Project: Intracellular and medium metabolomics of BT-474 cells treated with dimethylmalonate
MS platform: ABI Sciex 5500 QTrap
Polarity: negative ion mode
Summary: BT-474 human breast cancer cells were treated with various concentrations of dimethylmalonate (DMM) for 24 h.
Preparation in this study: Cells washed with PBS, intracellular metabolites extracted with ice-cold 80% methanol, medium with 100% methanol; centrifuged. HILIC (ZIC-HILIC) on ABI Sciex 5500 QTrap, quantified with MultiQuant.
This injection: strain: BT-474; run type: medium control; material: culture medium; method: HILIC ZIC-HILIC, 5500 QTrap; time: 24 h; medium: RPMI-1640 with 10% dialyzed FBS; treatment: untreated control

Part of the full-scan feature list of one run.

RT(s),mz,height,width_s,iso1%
369,120.012,2.4e4,31,-
377,88.040,3.1e4,8,-
380,78.960,5.0e2,6,-
381,78.960,1.0e3,4,-
384,128.035,3.7e6,8,-
385,102.056,8.3e6,9,-
387,79.957,6.4e4,6,-
390,78.960,5.9e2,6,-
395,88.040,4.5e6,9,-
396,78.960,5.9e2,7,-
398,115.004,1.1e6,7,-
399,88.040,4.6e6,8,-
402,115.004,9.1e5,4,-
404,115.004,4.8e5,3,-
406,87.009,5.3e3,19,-
411,78.960,6.9e2,6,-
414,99.009,4.0e3,14,-
416,73.033,2.7e4,11,-
423,78.960,4.0e2,5,-
433,79.957,1.4e3,3,-
435,120.012,3.8e6,11,-
435,74.007,1.2e6,11,-
439,71.014,4.5e4,8,-
440,115.004,1.5e4,6,-
443,78.960,1.2e3,8,-
446,78.960,8.2e2,6,-
447,79.957,8.0e2,7,-
450,115.004,3.4e4,16,-
469,99.009,2.4e3,13,-
469,78.960,1.1e3,10,-
483,78.960,1.5e3,5,-
497,111.009,6.5e4,43,-
501,173.009,6.5e3,47,-
511,71.014,5.6e4,31,-
521,111.009,1.1e5,24,-
521,173.009,9.7e3,30,-
539,78.960,9.6e2,12,-
549,78.960,1.2e3,4,-
554,78.960,8.6e2,2,-
770,131.083,5.0e6,18,-
770,156.078,3.5e5,17,-
904,156.078,4.2e2,41,-
908,111.009,1.1e4,20,-
